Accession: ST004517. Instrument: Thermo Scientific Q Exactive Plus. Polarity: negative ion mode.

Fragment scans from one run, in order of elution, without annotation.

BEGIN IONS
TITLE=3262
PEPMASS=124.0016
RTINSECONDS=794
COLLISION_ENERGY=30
97.4410 100
76.6155 22
67.5274 22
66.9349 18
55.6330 17
52.1562 17
END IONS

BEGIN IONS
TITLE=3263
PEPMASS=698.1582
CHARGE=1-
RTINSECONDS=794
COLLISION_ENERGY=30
61.9884 100
698.1608 1
53.9801 1
END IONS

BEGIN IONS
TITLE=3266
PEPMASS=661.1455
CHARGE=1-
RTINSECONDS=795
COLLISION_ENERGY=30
515.1091 100
495.0997 58
535.1150 44
661.1417 44
331.0377 26
103.0401 24
289.0286 18
311.0311 16
475.0945 15
351.0420 15
END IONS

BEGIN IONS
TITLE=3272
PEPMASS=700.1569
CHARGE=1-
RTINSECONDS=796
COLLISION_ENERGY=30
84.0090 100
67.9245 10
515.1086 6
495.1021 5
61.9883 3
255.2326 2
103.0398 2
311.0305 2
331.0367 2
397.1339 2
END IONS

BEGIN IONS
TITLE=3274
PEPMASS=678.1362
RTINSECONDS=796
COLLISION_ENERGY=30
61.9884 100
140.0122 9
78.9591 8
425.4646 1
668.0812 1
543.9550 1
164.0395 1
329.3627 1
321.2350 1
453.4080 1
END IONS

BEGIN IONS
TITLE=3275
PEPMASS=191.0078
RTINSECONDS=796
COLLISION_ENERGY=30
102.9488 100
146.9387 29
56.9959 8
87.9252 6
61.9885 4
58.9590 4
103.9202 3
123.9464 2
105.9359 1
103.9493 1
END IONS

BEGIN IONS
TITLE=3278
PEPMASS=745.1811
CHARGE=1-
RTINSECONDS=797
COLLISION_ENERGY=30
745.1807 100
579.1364 12
559.1311 12
479.1091 9
216.1885 8
439.1007 7
414.3156 7
282.7357 7
222.8448 7
52.0455 7
END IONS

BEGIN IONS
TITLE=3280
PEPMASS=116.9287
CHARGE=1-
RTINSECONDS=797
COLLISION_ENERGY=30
69.5309 100
97.4402 72
85.9209 45
78.1507 44
END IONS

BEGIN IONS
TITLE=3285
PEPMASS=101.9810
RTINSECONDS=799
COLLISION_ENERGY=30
97.4406 100
59.4851 19
69.9987 15
51.9458 15
55.4148 14
END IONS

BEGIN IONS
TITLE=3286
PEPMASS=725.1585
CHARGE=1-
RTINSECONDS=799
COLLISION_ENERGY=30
579.1218 100
559.1146 80
725.1595 62
539.1108 34
599.1242 24
103.0403 24
519.0990 17
333.0356 13
157.9892 10
92.0051 10
END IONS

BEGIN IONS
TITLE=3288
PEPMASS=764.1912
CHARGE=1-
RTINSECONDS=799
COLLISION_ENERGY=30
84.0091 100
559.1136 7
579.1222 7
61.9882 5
695.7663 3
85.0127 3
539.1115 3
63.9879 3
402.7127 3
121.0294 3
END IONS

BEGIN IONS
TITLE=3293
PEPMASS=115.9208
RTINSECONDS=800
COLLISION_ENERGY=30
97.4407 100
100.1917 92
77.2417 85
63.3727 84
END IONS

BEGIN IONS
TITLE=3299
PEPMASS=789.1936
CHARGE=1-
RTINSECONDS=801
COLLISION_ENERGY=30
623.1266 100
789.1967 88
643.1315 55
192.0240 34
337.0284 34
576.5184 32
407.2244 30
180.8284 30
623.5187 30
376.7696 30
END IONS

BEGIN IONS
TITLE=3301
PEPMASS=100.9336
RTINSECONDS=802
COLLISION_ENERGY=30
80.4400 100
93.3337 97
69.3309 82
END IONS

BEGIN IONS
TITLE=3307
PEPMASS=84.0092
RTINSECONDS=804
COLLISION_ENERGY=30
70.5003 100
72.3186 65
61.9754 65
50.6343 57
END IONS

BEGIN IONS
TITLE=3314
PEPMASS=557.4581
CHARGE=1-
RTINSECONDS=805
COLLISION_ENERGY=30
557.4575 100
67.9724 12
539.4503 6
61.9424 4
495.4556 3
278.2257 3
147.8449 2
98.0371 2
64.9319 2
65.9265 1
END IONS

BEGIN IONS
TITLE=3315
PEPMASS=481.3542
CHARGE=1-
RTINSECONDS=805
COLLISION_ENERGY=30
481.3566 100
67.9679 42
253.2185 23
463.3416 16
149.0608 15
96.9599 14
152.9964 11
401.2707 11
79.9578 9
161.0088 9
END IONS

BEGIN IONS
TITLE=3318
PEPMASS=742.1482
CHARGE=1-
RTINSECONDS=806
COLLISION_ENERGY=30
61.9884 100
END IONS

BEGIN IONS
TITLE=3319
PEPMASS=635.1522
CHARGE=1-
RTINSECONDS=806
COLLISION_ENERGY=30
97.4419 100
84.0091 65
97.4335 49
292.7221 47
62.8682 39
74.6635 39
71.6546 38
END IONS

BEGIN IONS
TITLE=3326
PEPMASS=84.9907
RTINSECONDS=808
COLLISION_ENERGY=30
69.0480 100
81.0039 41
66.0637 37
66.0954 36
END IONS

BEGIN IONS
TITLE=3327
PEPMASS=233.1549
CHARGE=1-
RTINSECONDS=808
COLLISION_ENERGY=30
233.1546 100
233.2034 1
233.1062 1
233.1160 1
END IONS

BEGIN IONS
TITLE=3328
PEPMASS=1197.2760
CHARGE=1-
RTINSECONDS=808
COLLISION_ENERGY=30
950.9716 100
798.1118 84
212.2597 80
205.9356 75
433.2191 75
END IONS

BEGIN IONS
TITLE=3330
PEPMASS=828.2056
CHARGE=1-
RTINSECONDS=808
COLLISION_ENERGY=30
84.0090 100
623.1266 4
429.3324 2
85.0124 2
643.1348 2
193.0811 2
504.1474 2
425.9800 2
103.0399 2
END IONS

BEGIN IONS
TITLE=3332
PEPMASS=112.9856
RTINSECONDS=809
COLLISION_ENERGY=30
73.3210 100
72.0879 97
83.1376 91
69.7328 90
70.7107 84
END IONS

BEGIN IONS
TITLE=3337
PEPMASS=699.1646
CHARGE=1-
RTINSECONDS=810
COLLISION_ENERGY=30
84.0089 100
299.8133 43
429.7909 41
299.7140 38
249.8561 36
148.0260 35
275.0877 33
61.9883 32
118.8871 32
53.0695 28
END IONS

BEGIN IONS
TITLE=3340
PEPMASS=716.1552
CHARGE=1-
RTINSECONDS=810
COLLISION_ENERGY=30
61.9884 100
255.2334 10
226.7800 3
577.5263 3
230.7745 2
183.8092 2
END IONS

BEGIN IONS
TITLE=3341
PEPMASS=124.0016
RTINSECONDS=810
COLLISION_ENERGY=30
97.4371 100
97.4439 48
102.5170 24
65.6657 21
55.0484 19
END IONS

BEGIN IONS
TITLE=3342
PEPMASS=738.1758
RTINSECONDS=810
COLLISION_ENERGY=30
84.0091 100
279.2343 36
57.9757 13
411.7932 8
475.2343 8
152.9961 8
395.8858 8
528.3386 8
579.4484 7
445.0811 7
END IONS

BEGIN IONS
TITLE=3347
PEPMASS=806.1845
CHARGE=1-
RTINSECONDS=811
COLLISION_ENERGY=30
61.9884 100
279.7802 2
59.9395 2
138.0249 2
224.7436 2
298.1195 2
END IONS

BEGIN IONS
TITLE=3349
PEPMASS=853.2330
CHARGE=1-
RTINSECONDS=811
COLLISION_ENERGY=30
853.2302 100
687.1412 58
707.1458 46
521.8794 30
221.9152 30
332.6787 26
370.9268 24
438.0663 24
272.8733 23
348.3936 23
END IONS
